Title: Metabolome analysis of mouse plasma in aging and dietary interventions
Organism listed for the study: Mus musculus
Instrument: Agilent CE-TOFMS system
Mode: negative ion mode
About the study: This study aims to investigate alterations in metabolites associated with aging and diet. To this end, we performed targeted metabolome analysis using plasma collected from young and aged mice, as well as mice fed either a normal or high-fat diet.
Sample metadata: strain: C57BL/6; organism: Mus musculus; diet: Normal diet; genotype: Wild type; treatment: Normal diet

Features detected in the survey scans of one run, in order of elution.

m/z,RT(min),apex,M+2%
60.184,12.05,6.6e3,-
61.468,12.05,1.9e3,-
59.941,12.07,7.6e3,-
120.173,12.07,7.5e3,-
92.291,12.07,3.0e3,-
120.939,12.07,2.5e3,-
121.805,12.07,1.5e3,-
60.754,12.08,3.0e3,-
61.094,12.09,3.4e3,-
121.375,12.09,1.9e3,-
61.445,12.10,1.9e3,-
94.991,12.10,1.8e3,-
122.038,12.11,2.7e3,-
194.984,12.11,1.8e3,-
61.472,12.11,1.8e3,-
59.846,12.12,9.6e3,-
92.133,12.12,9.3e3,-
120.249,12.12,5.6e3,-
209.030,12.12,2.9e3,-
58.785,12.13,4.3e3,-
123.989,12.13,2.1e3,-
121.317,12.14,2.3e3,-
152.064,12.14,1.9e3,-
120.715,12.15,3.0e3,-
194.989,12.15,2.0e3,-
59.630,12.17,1.5e4,-
120.173,12.17,7.7e3,-
118.540,12.17,1.8e3,-
58.812,12.18,4.3e3,-
60.745,12.18,2.9e3,-
144.996,12.18,1.7e3,-
61.495,12.19,1.8e3,-
60.963,12.20,2.4e3,-
118.927,12.20,1.8e3,-
61.591,12.20,1.7e3,-
60.166,12.21,6.9e3,-
123.994,12.21,1.8e3,-
60.320,12.22,5.2e3,-
124.036,12.22,2.1e3,-
61.623,12.22,1.7e3,-
59.950,12.24,7.4e3,-
118.034,12.25,1.9e3,-
61.546,12.25,1.7e3,-
60.211,12.27,6.5e3,-
119.479,12.28,1.9e4,-
62.024,12.28,2.3e3,-
120.358,12.29,4.7e3,-
68.998,12.29,4.2e3,-
174.988,12.30,1.1e4,-
120.281,12.30,5.5e3,-
120.173,12.31,7.8e3,-
61.108,12.33,3.1e3,-
123.993,12.34,1.9e3,-
144.991,12.34,1.8e3,-
92.291,12.35,3.1e3,-
122.037,12.35,2.7e3,-
118.933,12.35,1.8e3,-
94.015,12.37,4.4e3,-
118.654,12.37,1.7e3,-
61.350,12.38,2.0e3,-
152.059,12.38,1.9e3,-
194.989,12.38,1.8e3,-
61.436,12.39,1.9e3,-
144.996,12.39,1.6e3,-
59.639,12.40,1.5e4,-
60.129,12.40,9.0e3,-
60.166,12.40,6.9e3,-
60.283,12.40,5.7e3,-
92.247,12.40,3.4e3,-
137.048,12.40,1.8e3,-
61.587,12.40,1.6e3,-
60.392,12.41,4.6e3,-
682.022,12.41,1.9e3,-
60.686,12.42,3.2e3,-
61.090,12.43,3.4e3,-
124.040,12.43,2.1e3,-
77.023,12.43,2.1e3,-
59.909,12.44,8.2e3,-
59.932,12.47,7.9e3,-
106.021,12.47,1.9e3,-
120.210,12.48,7.3e3,-
62.032,12.48,2.5e3,-
121.189,12.48,2.3e3,-
118.825,12.48,1.7e3,-
61.628,12.48,1.6e3,-
61.609,12.48,1.6e3,-
87.009,12.49,1.4e4,-
92.133,12.49,1.0e4,-
92.191,12.49,4.5e3,-
152.064,12.49,1.9e3,-
118.895,12.49,1.7e3,-
61.591,12.49,1.6e3,-
120.313,12.50,5.2e3,-
60.800,12.50,2.9e3,-
118.097,12.50,1.8e3,-
59.689,12.51,1.3e4,-
60.184,12.51,7.0e3,-
118.337,12.51,2.0e3,-
58.460,12.51,1.6e3,-
60.564,12.52,3.6e3,-
60.963,12.52,2.4e3,-
119.516,12.53,1.8e4,-
60.148,12.53,7.0e3,-
121.215,12.53,2.4e3,-
118.971,12.53,1.7e3,-
58.812,12.54,4.2e3,-
120.715,12.54,3.1e3,-
60.827,12.54,2.7e3,-
118.654,12.54,1.8e3,-
121.535,12.54,1.7e3,-
118.775,12.54,1.7e3,-
60.868,12.56,2.7e3,-
60.121,12.57,9.1e3,-
61.277,12.57,2.2e3,-
60.754,12.59,3.0e3,-
58.843,12.60,4.2e3,-
61.263,12.60,2.2e3,-
121.329,12.60,2.1e3,-
121.432,12.60,1.8e3,-
119.561,12.61,1.6e4,-
60.483,12.61,4.1e3,-
682.022,12.61,1.7e3,-
75.980,12.62,2.2e3,-
118.312,12.62,2.2e3,-
61.418,12.62,1.9e3,-
61.390,12.63,2.0e3,-
61.650,12.63,1.7e3,-
59.627,12.64,1.6e4,-
60.093,12.64,1.0e4,-
62.032,12.64,2.6e3,-
60.994,12.66,1.9e4,-
59.983,12.66,1.5e4,-
118.692,12.66,1.8e3,-
59.761,12.68,1.1e4,-
121.240,12.68,2.3e3,-
118.933,12.68,1.8e3,-
137.048,12.68,1.8e3,-
61.245,12.69,2.3e3,-
60.112,12.70,8.8e3,-
59.950,12.71,7.4e3,-
134.044,12.71,2.8e3,-
59.979,12.72,1.5e4,-
92.147,12.72,9.9e3,-
58.544,12.72,3.0e3,-
94.991,12.72,1.9e3,-
144.996,12.73,1.8e3,-
120.383,12.74,4.8e3,-
60.550,12.74,3.8e3,-
60.618,12.74,3.5e3,-
92.191,12.76,4.3e3,-
77.996,12.76,3.7e3,-
92.336,12.76,2.9e3,-
92.571,12.76,1.7e3,-
152.059,12.77,1.7e3,-
120.575,12.78,3.6e3,-
123.994,12.78,1.8e3,-
118.768,12.78,1.6e3,-
60.130,12.80,8.5e3,-
60.994,12.82,1.9e4,-
60.609,12.82,3.6e3,-
61.482,12.82,1.8e3,-
120.210,12.84,7.2e3,-
77.024,12.84,2.6e3,-
92.280,12.86,3.5e3,-
92.314,12.86,2.9e3,-
61.145,12.86,2.6e3,-
121.259,12.86,2.2e3,-
123.990,12.86,1.8e3,-
59.540,12.87,1.9e4,-
120.869,12.87,2.9e3,-
120.991,12.87,2.4e3,-
92.442,12.88,2.1e3,-
121.509,12.88,1.9e3,-
117.984,12.88,1.6e3,-
121.882,12.90,1.6e3,-
122.051,12.91,2.6e3,-
59.913,12.92,8.7e3,-
60.207,12.92,6.6e3,-
122.042,12.92,3.0e3,-
60.998,12.93,1.9e4,-
123.994,12.95,2.0e3,-
118.552,12.95,1.8e3,-
150.048,12.95,1.6e3,-
61.090,12.96,3.1e3,-
121.521,12.96,1.8e3,-
92.191,12.97,4.4e3,-
118.806,12.98,1.9e3,-
60.129,12.99,8.9e3,-
60.573,12.99,3.9e3,-
94.991,12.99,1.9e3,-
61.454,12.99,1.8e3,-
152.059,12.99,1.8e3,-
92.133,13.00,9.8e3,-
117.935,13.00,1.6e3,-
59.950,13.01,7.6e3,-
120.728,13.01,3.0e3,-
122.042,13.02,2.4e3,-
91.037,13.02,2.1e3,-
118.933,13.02,1.8e3,-
682.021,13.02,1.6e3,-
